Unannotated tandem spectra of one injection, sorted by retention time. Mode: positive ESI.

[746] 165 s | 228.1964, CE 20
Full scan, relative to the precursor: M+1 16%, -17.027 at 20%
strong (>30%): 110.1065 133.0984 135.0560 175.1484 185.1348

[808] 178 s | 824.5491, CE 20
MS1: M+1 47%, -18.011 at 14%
strong (>30%): 121.1025 145.0970 147.1207 159.1202 259.2062 275.2005 315.2230 333.2360 335.2542 335.2693 336.2595 529.3717 529.3877 530.3905 593.4077 611.4618 611.4841 612.4722

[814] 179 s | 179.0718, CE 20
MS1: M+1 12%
strong (>30%): 119.0478 119.0537 120.0477 147.0432
medium (5-30%): 103.0579 107.0501 118.0440 120.0616 130.0370 133.0649 163.0414

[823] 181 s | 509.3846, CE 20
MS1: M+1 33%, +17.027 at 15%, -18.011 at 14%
strong (>30%): 149.0619 153.0568 181.0906
medium (5-30%): 107.0822 109.0798 109.0952 111.0728 121.0697 121.0988 135.0845 147.0152 148.0520 149.1387 150.0613 181.0776 182.0940 200.0980 301.2594

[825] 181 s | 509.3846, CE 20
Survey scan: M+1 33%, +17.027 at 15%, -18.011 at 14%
strong (>30%): 149.0609 153.0538 181.0859 182.0881
medium (5-30%): 108.0884 121.0656 147.0458 150.0686 150.1342 167.0667 197.1299 199.0978 275.2749
weak (<5%): 121.1003 167.1435 179.0732 199.0900 294.2710

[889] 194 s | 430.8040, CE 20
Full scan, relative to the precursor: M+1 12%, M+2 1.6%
strong (>30%): 184.0665 184.0755
medium (5-30%): 107.0864 109.1001 111.0424 113.0917 121.0999 123.0855 124.0920 124.9964 131.1069 137.0643 185.0794 195.1383
weak (<5%): 129.0548 135.1192 240.1019 240.2289

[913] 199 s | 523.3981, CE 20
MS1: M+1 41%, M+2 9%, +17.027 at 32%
strong (>30%): 149.0638 153.0565 181.0856
medium (5-30%): 121.0632 121.0689 135.0811 149.0547 163.0769 166.0721 182.0775 198.0953 199.0895 199.0978 275.2844
weak (<5%): 103.0467 199.1091 267.7024 275.2636

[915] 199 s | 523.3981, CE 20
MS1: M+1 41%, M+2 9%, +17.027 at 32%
strong (>30%): 149.0636 153.0567 181.0881
medium (5-30%): 121.0683 121.1019 124.1251 131.0556 134.0284 149.0539 199.0929 199.1027 200.1061 289.2863 445.3696
weak (<5%): 121.1135 135.0773 149.1280 154.0649

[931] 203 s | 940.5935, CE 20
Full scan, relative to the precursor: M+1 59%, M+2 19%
strong (>30%): 321.2420 335.2536 581.4549 599.4523
medium (5-30%): 109.0990 261.2197 295.2184 303.2302 321.2215 336.2597 336.2845 337.2680 599.4916 600.4484 600.4808 608.6367 629.2234 630.2337

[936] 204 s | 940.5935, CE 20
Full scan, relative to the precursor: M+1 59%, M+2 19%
strong (>30%): 143.0941 321.2039 321.2469 335.2683 581.4644 599.4529 599.4806 600.4785 629.2151 630.2209
medium (5-30%): 163.0567 322.2459 335.2495 336.2668 556.2017 557.1962 582.4479 600.4490

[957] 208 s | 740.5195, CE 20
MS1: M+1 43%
strong (>30%): 306.2767 337.2697
medium (5-30%): 307.2751 307.2903 338.2800
weak (<5%): 107.0874 175.1611 338.2672

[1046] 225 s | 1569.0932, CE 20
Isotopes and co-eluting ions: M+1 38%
strong (>30%): 335.2569 613.4803 614.4835 792.5600 793.5619
medium (5-30%): 333.2413 336.2604 337.2719 595.4699 596.4777 615.4841 794.5647
weak (<5%): 259.2042 261.2178 338.2764 775.5375

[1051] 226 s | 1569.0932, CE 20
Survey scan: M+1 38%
strong (>30%): 335.2572 613.4811 614.4846 792.5576 793.5624
medium (5-30%): 261.2212 333.2424 336.2608 337.2733 595.4700 596.4736 615.4883 794.5677
weak (<5%): 259.2051

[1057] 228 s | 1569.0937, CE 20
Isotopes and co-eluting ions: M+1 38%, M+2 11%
strong (>30%): 335.2558 613.4808 614.4852 792.5604 793.5626
medium (5-30%): 333.2412 336.2607 337.2714 595.4706 596.4755 615.4871 794.5673
weak (<5%): 261.2240

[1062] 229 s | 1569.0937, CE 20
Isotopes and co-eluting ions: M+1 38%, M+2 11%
strong (>30%): 335.2574 613.4828 614.4866 792.5615 793.5644
medium (5-30%): 333.2433 336.2637 337.2762 595.4697 596.4776 615.4901 794.5698
weak (<5%): 261.2201

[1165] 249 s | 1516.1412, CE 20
strong (>30%): 1516.1395
medium (5-30%): 184.0723 758.5679 759.5715
weak (<5%): 756.5430 772.5710 772.6000 1514.1353

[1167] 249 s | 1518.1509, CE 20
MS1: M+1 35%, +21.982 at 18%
strong (>30%): 758.5677 1516.1353 1518.1432
medium (5-30%): 184.0717 759.5734
weak (<5%): 760.5715

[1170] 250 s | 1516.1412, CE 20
strong (>30%): 1516.1378
medium (5-30%): 184.0723 758.5674 759.5756
weak (<5%): 772.5574 1514.0507 1514.1448

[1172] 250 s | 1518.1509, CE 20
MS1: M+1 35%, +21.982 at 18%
strong (>30%): 758.5642 1516.1415 1518.1417
medium (5-30%): 184.0715 759.5711
weak (<5%): 760.5753

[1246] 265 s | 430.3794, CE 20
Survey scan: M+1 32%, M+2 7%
strong (>30%): 164.0868 165.0873 165.0962 430.3773
medium (5-30%): 109.0993 136.0899 138.1014 163.1105 163.1239 165.0402 166.0925 173.1136 178.0982 191.1067 205.1310 414.3546
weak (<5%): 165.0673 179.1065

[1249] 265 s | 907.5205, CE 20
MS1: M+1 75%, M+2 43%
strong (>30%): 569.2025 570.2063 597.1992 629.2236 630.2264
medium (5-30%): 541.2065 571.2057 598.2013 599.2021 601.2294 628.2161 631.2233 907.5218
weak (<5%): 542.2097

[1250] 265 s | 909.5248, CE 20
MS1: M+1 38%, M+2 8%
strong (>30%): 569.2022 570.2064 571.2051 597.1987 598.1991 629.2224 630.2260 631.2254
medium (5-30%): 541.2116 542.2090 572.2066 599.2014 601.2275 602.2339 628.2175 632.2241 907.5226 909.5225

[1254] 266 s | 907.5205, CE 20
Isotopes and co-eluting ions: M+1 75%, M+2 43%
strong (>30%): 569.2023 570.2060 597.1973 629.2243 630.2258
medium (5-30%): 541.2090 571.2051 598.2006 599.1998 601.2310 628.2158 631.2250 907.5186
weak (<5%): 542.2136 600.2138

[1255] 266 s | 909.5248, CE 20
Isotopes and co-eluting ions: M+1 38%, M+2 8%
strong (>30%): 569.2021 570.2049 571.2033 598.2014 629.2222 630.2241 631.2240
medium (5-30%): 541.2039 542.2125 572.2053 597.1968 599.2017 600.2056 601.2260 628.2158 632.2266 907.5258 909.5210

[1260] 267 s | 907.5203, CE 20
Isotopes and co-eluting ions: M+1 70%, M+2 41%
strong (>30%): 569.2026 570.2064 597.1992 629.2239 630.2239
medium (5-30%): 541.2073 571.2050 598.2001 599.1981 601.2307 628.2169 631.2234 907.5225
weak (<5%): 542.2100 602.2341

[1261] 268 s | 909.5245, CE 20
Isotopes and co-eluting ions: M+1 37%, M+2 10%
strong (>30%): 569.2027 570.2059 571.2049 598.2015 629.2241 630.2252 631.2252
medium (5-30%): 541.2100 542.2103 572.2036 597.1997 599.2001 600.2082 601.2322 628.2162 632.2275 907.5206 909.5262

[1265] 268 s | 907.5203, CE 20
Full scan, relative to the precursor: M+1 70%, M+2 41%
strong (>30%): 569.2037 570.2057 629.2239 630.2260
medium (5-30%): 541.2036 571.2053 597.1979 598.1988 599.1996 601.2288 628.2156 631.2242 907.5240
weak (<5%): 542.2134

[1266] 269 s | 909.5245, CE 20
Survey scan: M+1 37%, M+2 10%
strong (>30%): 569.2023 570.2063 571.2039 598.1996 629.2219 630.2256 631.2249 909.5263
medium (5-30%): 541.2073 542.2161 572.2048 597.1965 599.2001 600.2005 601.2307 628.2161 632.2272 907.5237

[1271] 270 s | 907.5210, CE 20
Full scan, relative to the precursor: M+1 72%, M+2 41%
strong (>30%): 569.2020 570.2043 597.1971 629.2240 630.2250 907.5214
medium (5-30%): 541.2075 571.2049 598.2009 599.2004 628.2155 631.2239
weak (<5%): 542.2114 601.2216 601.2455

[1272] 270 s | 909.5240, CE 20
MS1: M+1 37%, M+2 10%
strong (>30%): 569.2043 570.2057 571.2049 629.2230 630.2255 631.2241
medium (5-30%): 541.2140 542.2090 543.2095 572.2067 597.2021 598.1996 599.1985 601.2293 628.2161 632.2253 907.5237 909.5295

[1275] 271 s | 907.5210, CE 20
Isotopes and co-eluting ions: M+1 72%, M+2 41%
strong (>30%): 569.2034 570.2070 597.2003 629.2236 630.2263 907.5214
medium (5-30%): 541.2062 542.2106 571.2056 598.2010 599.2009 601.2240 628.2158 631.2253

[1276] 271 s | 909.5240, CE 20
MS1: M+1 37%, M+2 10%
strong (>30%): 569.2043 570.2070 571.2053 598.2010 629.2230 630.2252 631.2249
medium (5-30%): 541.1956 542.2117 572.2070 597.1987 599.1816 599.2075 600.2011 628.2193 632.2260 907.5122 909.5244

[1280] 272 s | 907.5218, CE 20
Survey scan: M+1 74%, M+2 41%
strong (>30%): 569.2027 570.2062 597.1998 629.2256 630.2272
medium (5-30%): 541.2081 571.2047 598.1776 598.2012 599.2012 601.2238 628.2139 631.2245 907.5231
weak (<5%): 542.2097

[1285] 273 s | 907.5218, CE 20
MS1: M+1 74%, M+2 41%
strong (>30%): 569.2012 570.2051 597.2001 629.2228 630.2256 907.5236
medium (5-30%): 541.1991 541.2183 571.1928 571.2149 598.2014 599.2028 601.2260 628.2194 631.2241
weak (<5%): 542.2119 598.1671

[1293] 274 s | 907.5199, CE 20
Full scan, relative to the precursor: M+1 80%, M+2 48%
strong (>30%): 569.2021 570.2071 597.2026 629.2249 630.2281
medium (5-30%): 541.2064 571.2094 598.1871 598.2189 599.2023 601.2273 628.2198 631.2408 907.5065
weak (<5%): 553.2052 570.2422 572.2150 849.4974

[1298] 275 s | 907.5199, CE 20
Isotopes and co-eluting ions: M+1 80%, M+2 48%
strong (>30%): 569.1990 570.2092 629.2092 629.2401 630.2236 907.5197
medium (5-30%): 555.2439 569.2332 570.1875 571.1879 571.2215 597.1997 598.2051 628.2119 628.2353 629.1612 631.2284 880.5458

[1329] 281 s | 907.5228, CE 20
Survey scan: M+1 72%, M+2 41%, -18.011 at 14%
strong (>30%): 569.2020 570.2045 628.2130 629.2230 630.2220
medium (5-30%): 541.2078 542.2146 571.2043 601.2253 631.2169 631.2413 820.4956 879.5206 880.5314 907.5322
weak (<5%): 524.1785 602.2353 881.5290

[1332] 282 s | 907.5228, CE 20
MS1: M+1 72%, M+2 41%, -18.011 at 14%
strong (>30%): 569.2028 570.2057 628.2158 629.2221 630.2238
medium (5-30%): 541.2083 542.1933 542.2241 571.2090 601.2227 602.2328 631.2247 879.5377 880.5257 907.5338
weak (<5%): 600.2133 819.4916 820.5035

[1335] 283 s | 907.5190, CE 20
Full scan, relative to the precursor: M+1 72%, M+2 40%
strong (>30%): 569.2034 570.2084 628.2159 629.2234 630.2242
medium (5-30%): 541.2066 542.2142 571.2086 600.2226 601.2272 631.2249 819.4993 879.5311 880.5269 907.5227
weak (<5%): 495.1651 602.2382 820.4901

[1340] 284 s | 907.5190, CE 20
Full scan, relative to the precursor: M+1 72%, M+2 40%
strong (>30%): 569.2021 570.2076 628.2159 629.2227 630.2220
medium (5-30%): 541.2070 542.2145 571.2081 600.2281 601.2277 602.2282 631.2209 819.5052 879.5225 907.5200
weak (<5%): 543.2186 571.1707 880.5273

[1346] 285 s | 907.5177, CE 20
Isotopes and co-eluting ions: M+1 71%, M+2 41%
strong (>30%): 569.2014 570.2089 628.2158 629.2211 630.2264
medium (5-30%): 541.2109 542.2115 571.2068 601.2279 602.2220 631.2242 819.5059 879.5312 880.5376 907.5211
weak (<5%): 600.2205 632.2366 820.4937

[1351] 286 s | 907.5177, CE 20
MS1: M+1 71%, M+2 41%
strong (>30%): 569.2030 570.2075 628.2161 629.2224 630.2241
medium (5-30%): 541.1981 541.2244 571.2035 600.2097 601.2293 631.2255 820.5056 879.5218 880.5258 907.5133
weak (<5%): 527.1785 597.1965 819.5098

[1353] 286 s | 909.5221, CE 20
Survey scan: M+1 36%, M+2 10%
strong (>30%): 569.2036 570.2054 571.2072 628.2187 629.2228 630.2261 631.2231
medium (5-30%): 541.2210 542.2293 544.2087 572.2064 601.2328 602.2402 603.2277 628.1879 632.2107 881.5021 909.5336

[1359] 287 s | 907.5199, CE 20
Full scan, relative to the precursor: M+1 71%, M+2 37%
strong (>30%): 569.1987 570.2051 628.2341 629.2216 630.2265
medium (5-30%): 541.2005 571.2123 597.1980 601.2291 628.1964 629.1851 631.2272 880.5396 907.5128
weak (<5%): 600.2238 629.0535 879.5401 880.4893

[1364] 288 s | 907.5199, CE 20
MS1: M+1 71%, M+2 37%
strong (>30%): 569.1996 570.2046 628.2180 629.2167
medium (5-30%): 422.3108 541.2072 571.1912 572.0656 630.2059 630.2309 631.2064 641.0570 819.5200 879.5217 907.5307
weak (<5%): 572.2045 598.2123 602.2370

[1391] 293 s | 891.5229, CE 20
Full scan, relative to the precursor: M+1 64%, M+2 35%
strong (>30%): 555.2241 556.2226 614.2389 615.2442 616.2437
medium (5-30%): 557.2222 557.2404 583.2183 584.2073 617.2465
weak (<5%): 366.1148 556.3521 584.2384 585.2104 589.3544 615.1649

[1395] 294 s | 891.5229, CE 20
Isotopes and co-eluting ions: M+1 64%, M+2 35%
strong (>30%): 555.2226 556.2281 614.2418 615.2428 616.2436 891.5258
medium (5-30%): 481.1862 557.2228 583.2181 584.2271 616.2189 617.2311 617.2592
weak (<5%): 585.2136 587.2499

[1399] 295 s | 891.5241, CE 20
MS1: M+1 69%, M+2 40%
strong (>30%): 555.2234 556.2263 614.2371 615.2399 616.2440 891.5266
medium (5-30%): 557.2169 557.2493 583.2139 584.2264 587.2343 617.2464
weak (<5%): 481.1736 481.1935 482.2036 555.1731 585.2376 615.1578

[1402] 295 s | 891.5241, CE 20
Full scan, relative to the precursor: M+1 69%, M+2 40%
strong (>30%): 555.2236 556.2274 614.2341 615.2424 616.2450 891.5281
medium (5-30%): 481.1861 482.1891 557.2224 583.2150 584.2261 614.2084 617.2342
weak (<5%): 584.1956 585.2214 617.2644

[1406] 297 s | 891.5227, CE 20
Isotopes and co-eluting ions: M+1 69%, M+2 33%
strong (>30%): 555.2226 556.2267 614.2371 615.2427 616.2326 891.5251
medium (5-30%): 481.1829 557.2294 583.2189 584.2235 616.2601 617.2425
weak (<5%): 511.1627 556.1859 585.2242

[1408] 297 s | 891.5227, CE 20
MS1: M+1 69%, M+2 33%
strong (>30%): 555.2234 556.2296 614.2328 615.2442 616.2448 891.5283
medium (5-30%): 481.2018 539.2091 556.2007 557.2403 583.2155 583.2513 584.2272 614.1854 617.2542
weak (<5%): 499.2379 558.2343 585.2281

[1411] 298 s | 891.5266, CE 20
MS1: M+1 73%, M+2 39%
strong (>30%): 555.2136 555.2334 556.2240 614.2338 615.2417 616.2473 891.5212
medium (5-30%): 481.1783 482.1914 483.1977 555.1754 557.2340 583.2047 583.2312 584.2458 614.2579 616.2244 617.2443

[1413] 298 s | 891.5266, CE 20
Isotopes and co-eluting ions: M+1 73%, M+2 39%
strong (>30%): 555.2230 556.2217 614.2382 615.2407 616.2272 891.5167
medium (5-30%): 543.2068 557.2182 557.2481 582.2070 583.2222 584.2239 615.1058 616.2538 617.2433 726.6476
weak (<5%): 481.1949 539.2432

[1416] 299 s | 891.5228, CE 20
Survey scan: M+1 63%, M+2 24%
strong (>30%): 555.2067 555.2349 614.2391 615.2414 616.2488 891.5285
medium (5-30%): 481.1855 482.1909 545.7490 556.2130 556.2353 557.2197 583.2147 583.2543 584.2112 617.2440 813.5400
weak (<5%): 513.2032

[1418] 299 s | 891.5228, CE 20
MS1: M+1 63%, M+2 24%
strong (>30%): 555.2186 556.2284 614.2308 614.2569 615.2471 616.2492 891.5150
medium (5-30%): 335.0701 481.1909 557.2297 583.2210 617.2535
weak (<5%): 368.1942 482.1718 553.2131 584.1998 585.2161 616.2825

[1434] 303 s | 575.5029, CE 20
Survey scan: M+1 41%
strong (>30%): 575.4984
medium (5-30%): 109.1038 111.1183 123.1157 123.1254 209.1507 263.2314 313.2839
weak (<5%): 107.0773 107.0875 137.1298 173.8614 239.2306 240.2477 245.2238 246.2159 263.2485 283.2835

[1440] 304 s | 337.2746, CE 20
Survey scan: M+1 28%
strong (>30%): 105.0664 107.0841 109.0975 119.0802 119.0913 121.1067 123.1145 133.1002 135.1122 149.0192 159.1194 163.1370 245.2319

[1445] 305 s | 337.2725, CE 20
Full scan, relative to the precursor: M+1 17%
strong (>30%): 105.0706 109.0990 123.1171 133.1023 151.1047 183.1205 317.1523 318.8256

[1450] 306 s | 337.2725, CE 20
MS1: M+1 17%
strong (>30%): 105.0684 109.1011 109.1063 119.0951 123.1189 135.1258 136.9191 137.1372 235.1737 245.2388 337.2688

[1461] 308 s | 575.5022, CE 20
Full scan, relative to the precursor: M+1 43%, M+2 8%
strong (>30%): 575.5092
medium (5-30%): 109.1026 113.0876 133.1035 137.1303 147.1157 239.2416 263.2543 313.2805
weak (<5%): 105.0675 121.1087 123.1135 123.1204 125.1284 135.1268 263.2407 297.2733 447.1487

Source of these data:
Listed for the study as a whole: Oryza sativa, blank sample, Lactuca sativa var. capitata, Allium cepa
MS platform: Waters Xevo G2 Q-Tof
Sample: cultivar: Good smile; organism: Helianthus annuus; growth med: soil (promix and vermiculite); tissue: leaf, stem
Study: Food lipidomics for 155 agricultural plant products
